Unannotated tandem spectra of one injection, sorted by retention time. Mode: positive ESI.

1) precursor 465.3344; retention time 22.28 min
strong (>30%): 75.027 93.037
medium (5-30%): 57.071 81.070
weak (<5%): 53.909 61.038 69.071 71.086 72.898 82.887 85.102 137.967 142.862 243.740 390.231

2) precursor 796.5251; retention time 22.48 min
strong (>30%): 184.073
medium (5-30%): 86.097 162.956

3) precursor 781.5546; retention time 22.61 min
strong (>30%): 146.982 184.073 598.489
medium (5-30%): 86.097 185.077 313.273 576.507 597.485
weak (<5%): 95.086 112.896 147.985 314.277

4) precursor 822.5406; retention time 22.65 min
strong (>30%): 86.097 162.956 184.074
medium (5-30%): 71.074 601.519
weak (<5%): 112.896 164.954 311.258

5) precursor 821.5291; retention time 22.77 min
strong (>30%): 86.097 162.956 184.073
medium (5-30%): 66.892 66.894 71.074 87.100 112.896 185.077 196.074
weak (<5%): 762.453

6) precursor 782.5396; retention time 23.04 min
strong (>30%): 184.074
medium (5-30%): 86.097 162.956
weak (<5%): 69.071 83.086 97.102

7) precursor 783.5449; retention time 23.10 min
strong (>30%): 184.074
medium (5-30%): 86.097 162.956 185.077
weak (<5%): 87.100

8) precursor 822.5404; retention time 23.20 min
strong (>30%): 184.073
medium (5-30%): 86.097 162.956

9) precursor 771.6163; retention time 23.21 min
strong (>30%): 184.073 185.077 318.315 319.319
medium (5-30%): 86.097 186.078 306.315 307.319
weak (<5%): 336.326 337.329 573.544

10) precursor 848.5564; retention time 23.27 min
strong (>30%): 86.097 162.956
medium (5-30%): 71.074 184.074 627.535
weak (<5%): 112.896

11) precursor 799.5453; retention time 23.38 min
strong (>30%): 184.074
medium (5-30%): 86.097 162.956 185.077

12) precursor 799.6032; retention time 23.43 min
strong (>30%): 184.074
medium (5-30%): 86.097 162.956 185.077

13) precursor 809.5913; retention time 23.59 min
strong (>30%): 86.097 146.982 184.074
medium (5-30%): 162.956 604.538 626.520
weak (<5%): 69.071 81.071 83.086 87.100 95.086 97.102 147.985 185.077 625.518

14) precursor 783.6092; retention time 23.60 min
strong (>30%): 184.073
medium (5-30%): 86.097 146.982 185.077 578.523 600.504

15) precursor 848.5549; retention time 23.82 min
strong (>30%): 86.097 162.956 184.074
medium (5-30%): 262.051
weak (<5%): 71.074 112.896 627.535

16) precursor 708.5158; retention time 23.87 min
strong (>30%): 495.266 551.328
medium (5-30%): 439.203 607.391

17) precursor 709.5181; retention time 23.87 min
strong (>30%): 495.266 496.269 552.332
medium (5-30%): 439.203 440.207 551.329 608.394
weak (<5%): 607.391

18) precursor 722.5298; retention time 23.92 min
strong (>30%): 59.061 60.082 495.266 551.329
medium (5-30%): 60.056 439.204 607.391
weak (<5%): 184.073

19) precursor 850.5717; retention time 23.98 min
strong (>30%): 86.097 162.956 184.074
medium (5-30%): 71.074 112.896 629.550
weak (<5%): 95.086 791.496

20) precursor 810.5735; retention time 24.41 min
strong (>30%): 184.074
medium (5-30%): 86.097 162.956

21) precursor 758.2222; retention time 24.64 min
strong (>30%): 91.058 167.056 184.074 239.095 299.062 359.028
medium (5-30%): 73.047 149.045 221.084 225.043 281.051 285.010 341.017 344.976 355.070 415.037
weak (<5%): 418.996

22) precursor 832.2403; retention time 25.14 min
strong (>30%): 73.047 91.058 167.055 225.043 239.095 285.010 299.062 355.070 359.028
medium (5-30%): 149.045 184.073 221.084 281.051 341.017 344.976 400.984 415.037 418.995
weak (<5%): 227.022 268.978 303.020 373.080

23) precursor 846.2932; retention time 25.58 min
strong (>30%): 167.056 221.084 225.043 239.095 299.062
medium (5-30%): 73.048 91.058 149.045 227.022 281.051 295.103 355.070
weak (<5%): 112.896 285.010 313.113 369.122

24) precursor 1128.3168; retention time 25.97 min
strong (>30%): 91.058 149.045 167.056 221.084 225.043 239.095 285.010 299.062 355.070 359.028
medium (5-30%): 227.022 281.051 341.017 344.976 400.983 415.037 418.995 429.089
weak (<5%): 268.978 342.997 373.081

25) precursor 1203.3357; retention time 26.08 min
strong (>30%): 149.045 167.056 221.084 225.043 239.095 285.010 299.062 355.070 359.028 360.029
medium (5-30%): 91.058 222.084 226.042 227.022 240.095 281.051 286.010 300.062 341.017 344.976 345.976 356.070 415.037 416.036 418.995 429.089
weak (<5%): 168.054 282.051 342.017 400.984 419.996 430.090

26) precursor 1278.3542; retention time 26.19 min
strong (>30%): 149.045 167.056 221.084 225.043 239.095 285.010 299.062 355.070 359.028
medium (5-30%): 91.058 222.084 226.042 227.022 227.039 240.095 241.091 281.051 286.010 300.062 301.058 341.017 344.976 345.977 356.070 357.067 360.029 361.026 415.037 416.037 418.995 419.995
weak (<5%): 150.044 287.006 346.974 417.035 429.090

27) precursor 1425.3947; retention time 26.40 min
strong (>30%): 149.045 167.055 221.084 225.043 239.095 285.009 299.062 355.069 359.028
medium (5-30%): 112.896 240.096 281.050 286.010 300.062 344.977 356.070 360.028 415.036 418.994
weak (<5%): 150.044 226.043 227.022 238.931 341.017 419.994 576.317 631.175 650.294 742.202 787.043 834.690 841.185 867.593 1004.754 1246.029 1372.478

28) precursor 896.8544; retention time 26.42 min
strong (>30%): 307.311 308.295 614.598 632.609
medium (5-30%): 615.582
weak (<5%): 878.845

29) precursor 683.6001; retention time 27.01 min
strong (>30%): 55.019 89.006 115.022 143.016
medium (5-30%): 73.029
weak (<5%): 57.071 71.086 161.027

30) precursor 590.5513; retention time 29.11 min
strong (>30%): 60.082
medium (5-30%): 213.112 227.127 427.306
weak (<5%): 57.071 71.086 83.086 95.086 97.102 185.081 189.112

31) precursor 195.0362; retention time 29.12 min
strong (>30%): 116.968
medium (5-30%): 89.060 163.075 177.091 195.036
weak (<5%): 93.070 107.086 109.102 121.102 133.086 134.978 135.117 137.096 149.132 152.989

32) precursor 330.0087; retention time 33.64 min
strong (>30%): 98.985 269.267
medium (5-30%): 268.263
weak (<5%): 174.992

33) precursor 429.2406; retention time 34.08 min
strong (>30%): 96.922 98.919 98.985 112.896 359.029
medium (5-30%): 73.047 80.948 86.924 90.977 91.058 106.951 114.894 116.892 149.045 167.055 194.001 208.953 277.705 324.986 341.017 354.014 357.974 357.996
weak (<5%): 58.032 90.920 150.994 220.104

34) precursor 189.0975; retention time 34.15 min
strong (>30%): 86.993 105.004 147.050
medium (5-30%): 68.983 123.014 165.061
weak (<5%): 129.040

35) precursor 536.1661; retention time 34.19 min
strong (>30%): 299.062
medium (5-30%): 73.048 91.058 149.045 167.056 239.095 281.051 344.977 359.028 415.038
weak (<5%): 112.896 221.085 223.064

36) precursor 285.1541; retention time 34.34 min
strong (>30%): 116.966 159.013 241.091
medium (5-30%): 63.000 68.059 156.998 199.045 201.060 243.107
weak (<5%): 125.000 160.977 197.029

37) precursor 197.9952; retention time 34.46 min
strong (>30%): 197.995
medium (5-30%): 58.066 59.074 66.985
weak (<5%): 107.087 165.916 180.102 189.840

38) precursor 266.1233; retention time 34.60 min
strong (>30%): 156.998 197.029 199.045 241.092
medium (5-30%): 142.982 159.013 185.029 243.108
weak (<5%): 81.016 187.044

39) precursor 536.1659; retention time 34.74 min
strong (>30%): 167.056 299.062
medium (5-30%): 73.048 91.058 112.896 149.045 221.084 223.063 239.095 281.051 344.976 359.028 415.037
weak (<5%): 50.931 93.942 98.989 145.825 183.865 222.983 229.761 280.308 350.273 396.960 491.389 527.888

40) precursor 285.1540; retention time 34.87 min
strong (>30%): 116.967 159.013 241.091
medium (5-30%): 156.998 185.029 199.045 201.060 243.107
weak (<5%): 197.029

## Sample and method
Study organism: Bathymodiolus antarcticus|1684310
Acquired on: Q Exactive
Preparation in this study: Gill filament tissue extracts analysed by UPLC-MS/MS on a Q Exactive.
Material: gill filament
Dataset: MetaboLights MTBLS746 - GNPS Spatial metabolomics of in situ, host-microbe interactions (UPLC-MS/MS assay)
